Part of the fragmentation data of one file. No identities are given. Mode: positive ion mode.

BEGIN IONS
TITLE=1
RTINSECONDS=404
184.100 100
END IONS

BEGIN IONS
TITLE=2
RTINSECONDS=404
184.100 100
END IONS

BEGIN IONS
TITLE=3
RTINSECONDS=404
184.100 100
END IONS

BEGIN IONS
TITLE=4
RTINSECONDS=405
184.100 100
END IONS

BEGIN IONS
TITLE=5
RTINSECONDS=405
184.100 100
END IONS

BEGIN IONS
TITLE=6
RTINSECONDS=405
346.300 100
END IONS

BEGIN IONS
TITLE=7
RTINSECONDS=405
184.100 100
END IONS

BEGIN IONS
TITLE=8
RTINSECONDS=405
184.100 100
END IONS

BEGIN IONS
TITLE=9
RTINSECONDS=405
184.100 100
END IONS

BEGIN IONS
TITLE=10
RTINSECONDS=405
184.100 100
END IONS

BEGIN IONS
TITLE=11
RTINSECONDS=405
184.100 100
END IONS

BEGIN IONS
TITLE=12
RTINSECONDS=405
346.300 100
END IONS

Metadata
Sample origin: Mus musculus
Mass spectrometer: Agilent 6460 QQQ
Sample: material: liver metabolite extract with MED1 condensates; method: standard dilution 1 in 300; treatment: MED1 low-complexity domain with 150 nM RNA; fraction: condensate; metabolite timing: added before incubation; extract: no heat step
Data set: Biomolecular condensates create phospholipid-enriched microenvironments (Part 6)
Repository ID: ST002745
